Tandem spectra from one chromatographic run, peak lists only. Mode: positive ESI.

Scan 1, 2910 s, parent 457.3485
mz = { 57.071,71.086,85.100,92.014,138.934,142.902,168.944,214.949,457.351 };
rel = { 7,6,7,7,12,7,19,16,100 };

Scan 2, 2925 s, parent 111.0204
mz = { 78.995,78.999,88.005,92.012,97.010,106.015,111.021 };
rel = { 4,3,47,2,100,21,4 };

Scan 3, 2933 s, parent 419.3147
mz = { 57.071,70.973,71.086,84.959,85.102,92.012,149.023,176.033,307.322,356.656 };
rel = { 58,5,100,6,48,11,97,7,6,6 };

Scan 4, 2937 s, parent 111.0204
mz = { 78.995,88.005,92.010,92.015,97.010,106.015,111.021 };
rel = { 3,44,3,3,100,18,7 };

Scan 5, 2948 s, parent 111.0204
mz = { 78.995,79.000,88.005,97.010,106.015,111.021 };
rel = { 3,2,49,100,19,7 };

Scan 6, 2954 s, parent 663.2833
mz = { 83.011,92.014,179.103,194.128,225.092,240.115,284.104,285.112,314.121,349.055,387.304,461.180,588.420,663.282 };
rel = { 12,7,8,9,26,10,8,11,7,8,7,18,7,100 };

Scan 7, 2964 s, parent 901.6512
mz = { 84.073,85.006,92.013,266.913,267.161,373.817,378.876,427.281,455.312,469.328,497.358,509.961,532.342 };
rel = { 6,5,10,6,5,6,6,8,92,100,11,7,6 };

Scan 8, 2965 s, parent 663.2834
mz = { 92.010,131.036,225.092,457.731,461.179,539.638,614.530,642.152,663.285 };
rel = { 17,8,20,9,12,9,7,8,100 };

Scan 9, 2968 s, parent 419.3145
mz = { 57.071,68.043,71.086,85.102,92.013,149.023,231.967,403.226 };
rel = { 48,5,90,46,15,100,6,8 };

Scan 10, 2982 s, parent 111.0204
mz = { 78.995,79.000,88.005,97.010,106.015,111.021 };
rel = { 3,2,45,100,16,8 };

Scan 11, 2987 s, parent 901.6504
mz = { 77.069,122.112,138.924,149.025,162.155,249.236,329.169,441.297,455.255,455.312,469.328,483.343,523.032,681.352 };
rel = { 4,5,6,5,6,6,7,8,8,89,100,11,5,9 };

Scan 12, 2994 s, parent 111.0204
mz = { 57.936,78.995,88.005,97.010,106.015,111.021 };
rel = { 2,2,43,100,17,5 };

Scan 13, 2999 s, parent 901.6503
mz = { 65.036,92.012,117.991,248.184,270.860,441.296,455.313,469.328,483.343,509.937,529.932,680.841 };
rel = { 4,8,5,5,5,17,82,100,18,6,6,6 };

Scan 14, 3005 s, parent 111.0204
mz = { 78.995,79.000,88.005,97.010,106.015,111.021 };
rel = { 3,4,52,100,19,7 };

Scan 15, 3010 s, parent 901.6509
mz = { 63.004,92.012,189.008,343.260,441.298,455.312,469.328,483.343 };
rel = { 5,12,6,6,31,100,93,30 };

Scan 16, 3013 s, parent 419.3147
mz = { 53.003,57.071,71.086,85.102,127.148,149.023,167.033,293.176 };
rel = { 2,61,100,48,5,83,4,2 };

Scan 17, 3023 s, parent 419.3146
mz = { 53.003,57.071,71.086,85.102,127.148,149.023,167.034,293.173 };
rel = { 2,59,100,51,5,71,3,2 };

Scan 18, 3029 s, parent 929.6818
mz = { 92.012,441.299,453.007,469.328,483.343,511.373,582.172,648.044,681.376,689.371 };
rel = { 6,8,4,97,100,10,4,4,5,5 };

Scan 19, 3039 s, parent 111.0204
mz = { 78.995,78.999,88.005,97.010,106.015,111.021 };
rel = { 3,2,52,100,20,4 };

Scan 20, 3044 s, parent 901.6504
mz = { 74.977,76.895,92.012,105.061,329.172,403.911,409.036,441.297,455.313,469.327,483.345,681.353 };
rel = { 5,5,9,5,7,6,6,59,91,100,71,7 };

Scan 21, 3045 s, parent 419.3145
mz = { 53.003,57.071,71.086,85.102,127.148,149.023,167.033 };
rel = { 2,64,100,51,4,83,3 };

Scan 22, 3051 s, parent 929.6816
mz = { 88.006,92.014,152.886,179.043,284.243,329.174,441.298,469.328,483.344,497.354,511.373,575.928,681.334 };
rel = { 3,4,3,3,4,4,7,92,100,5,10,4,4 };

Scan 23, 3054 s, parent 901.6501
mz = { 109.844,190.835,273.728,362.810,441.297,455.312,469.328,483.343,636.894,681.392,725.138,819.329 };
rel = { 6,6,7,7,40,100,97,44,8,10,8,7 };

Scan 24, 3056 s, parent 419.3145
mz = { 53.003,57.071,71.086,85.102,127.148,149.023,167.034 };
rel = { 3,61,100,49,4,87,3 };

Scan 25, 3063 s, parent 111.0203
mz = { 78.995,78.999,88.005,97.010,106.015,111.021 };
rel = { 3,3,45,100,20,4 };

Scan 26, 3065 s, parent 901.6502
mz = { 255.266,441.296,455.312,469.328,483.342 };
rel = { 5,38,91,100,42 };

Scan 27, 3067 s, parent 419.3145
mz = { 53.003,57.071,71.086,85.102,127.148,149.023,167.033 };
rel = { 2,61,100,48,3,90,2 };

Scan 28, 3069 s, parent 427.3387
mz = { 56.084,92.012,120.109,122.965,220.971,244.079,324.326,427.339 };
rel = { 4,14,5,5,6,5,6,100 };

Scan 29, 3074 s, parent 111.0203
mz = { 78.995,88.005,92.011,97.010,106.015,111.021 };
rel = { 4,50,3,100,21,4 };

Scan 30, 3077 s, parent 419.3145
mz = { 53.003,57.071,71.086,85.102,127.148,149.023,167.034,275.163 };
rel = { 3,56,96,48,4,100,2,2 };

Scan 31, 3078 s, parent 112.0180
mz = { 88.005,89.002,97.010,98.008,107.013 };
rel = { 5,48,6,100,16 };

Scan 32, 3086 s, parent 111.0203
mz = { 78.995,78.999,88.005,97.010,106.015,111.021 };
rel = { 3,3,48,100,20,5 };

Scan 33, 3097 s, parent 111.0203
mz = { 78.995,79.000,88.005,97.010,106.015,111.021 };
rel = { 3,4,51,100,19,5 };

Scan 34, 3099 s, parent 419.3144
mz = { 57.071,71.086,85.102,127.148,149.023,167.034,275.164 };
rel = { 49,80,43,4,100,3,2 };

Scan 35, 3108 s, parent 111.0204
mz = { 78.995,88.005,97.010,106.015,111.021 };
rel = { 3,45,100,17,5 };

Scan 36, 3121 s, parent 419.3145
mz = { 57.071,71.086,85.102,92.011,127.148,149.023 };
rel = { 41,70,35,3,3,100 };

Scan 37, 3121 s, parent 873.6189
mz = { 84.045,88.085,427.280,441.297,455.312,469.328,644.248 };
rel = { 5,5,20,93,100,24,7 };

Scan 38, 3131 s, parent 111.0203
mz = { 88.005,97.010,106.015,111.021 };
rel = { 50,100,17,5 };

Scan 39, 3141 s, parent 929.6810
mz = { 92.009,92.015,157.975,378.710,455.313,469.328,483.343,497.360,499.822,681.351 };
rel = { 11,9,6,6,8,79,100,10,7,9 };

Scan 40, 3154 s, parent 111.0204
mz = { 78.995,79.000,88.005,97.010,106.015,111.021 };
rel = { 3,4,54,100,19,4 };

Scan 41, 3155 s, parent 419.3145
mz = { 57.071,62.946,71.086,73.949,85.102,92.011,127.148,149.023,160.138,249.010,303.116,381.896 };
rel = { 50,2,70,2,35,3,4,100,2,3,3,2 };

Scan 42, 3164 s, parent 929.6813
mz = { 72.059,92.013,133.879,189.995,439.531,469.328,483.344,497.363,660.938,680.879,681.337,757.730 };
rel = { 5,15,8,6,10,76,100,9,7,8,9,8 };

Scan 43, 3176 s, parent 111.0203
mz = { 78.995,88.005,97.010,106.015,111.021 };
rel = { 4,47,100,18,3 };

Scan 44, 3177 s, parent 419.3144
mz = { 53.003,57.071,71.086,85.102,92.013,149.023,192.020,196.991,382.150 };
rel = { 3,48,75,38,4,100,3,4,4 };

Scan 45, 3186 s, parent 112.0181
mz = { 55.047,78.065,85.040,89.002,97.010,98.008,103.116,107.013 };
rel = { 2,3,3,43,8,100,4,15 };

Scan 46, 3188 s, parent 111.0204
mz = { 79.000,88.005,97.010,106.015,111.021 };
rel = { 3,42,100,18,2 };

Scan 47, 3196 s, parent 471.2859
mz = { 92.012,424.015,471.282 };
rel = { 93,48,100 };

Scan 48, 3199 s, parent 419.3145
mz = { 57.071,66.984,71.086,85.102,149.023,149.149 };
rel = { 43,3,63,30,100,4 };

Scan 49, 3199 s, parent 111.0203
mz = { 78.995,88.005,92.013,97.010,106.015,111.021 };
rel = { 2,43,3,100,16,4 };

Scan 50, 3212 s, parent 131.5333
mz = { 54.891,56.947,62.930,80.941,86.097,88.005,92.011,97.010,106.015,115.964,121.966 };
rel = { 6,7,84,6,8,48,13,100,21,16,100 };

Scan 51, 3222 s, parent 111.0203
mz = { 78.995,88.005,97.010,106.015,111.021 };
rel = { 3,41,100,20,3 };

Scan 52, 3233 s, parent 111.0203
mz = { 78.995,78.999,88.005,92.010,97.010,106.015,111.021 };
rel = { 3,5,47,2,100,22,4 };

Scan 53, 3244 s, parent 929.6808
mz = { 268.238,469.328,483.344,681.338,852.486 };
rel = { 6,99,100,11,7 };

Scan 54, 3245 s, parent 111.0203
mz = { 69.071,78.995,88.005,92.013,94.857,97.010,106.015,111.021 };
rel = { 2,3,51,2,2,100,20,6 };

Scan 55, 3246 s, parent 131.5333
mz = { 61.886,62.930,86.097,88.005,97.010,106.015,115.964,116.972,121.966 };
rel = { 5,58,9,55,100,19,28,7,65 };

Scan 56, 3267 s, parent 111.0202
mz = { 53.947,69.015,78.995,78.999,88.005,92.013,97.010,106.015,111.021 };
rel = { 2,3,4,3,39,3,100,12,4 };

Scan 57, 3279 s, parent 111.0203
mz = { 71.020,78.995,88.005,92.013,97.010,106.015,111.021 };
rel = { 2,3,37,6,100,17,5 };

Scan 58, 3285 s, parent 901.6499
mz = { 92.013,360.837,455.313,469.327,681.348,742.064 };
rel = { 11,6,92,100,15,8 };

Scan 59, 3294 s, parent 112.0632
mz = { 55.019,70.029,70.053,71.037,83.061,84.069,86.024,97.040,112.063 };
rel = { 6,3,100,34,4,4,2,3,61 };

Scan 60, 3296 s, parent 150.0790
mz = { 67.030,68.027,68.033,85.040 };
rel = { 100,16,65,2 };

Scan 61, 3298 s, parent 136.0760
mz = { 54.035,56.038,68.050,83.025,84.028,84.032,85.036,93.045,94.042,94.048,94.053,95.050,95.056,96.064 };
rel = { 6,3,5,2,2,11,6,52,13,100,31,13,91,4 };

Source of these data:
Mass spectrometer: Q Exactive
Study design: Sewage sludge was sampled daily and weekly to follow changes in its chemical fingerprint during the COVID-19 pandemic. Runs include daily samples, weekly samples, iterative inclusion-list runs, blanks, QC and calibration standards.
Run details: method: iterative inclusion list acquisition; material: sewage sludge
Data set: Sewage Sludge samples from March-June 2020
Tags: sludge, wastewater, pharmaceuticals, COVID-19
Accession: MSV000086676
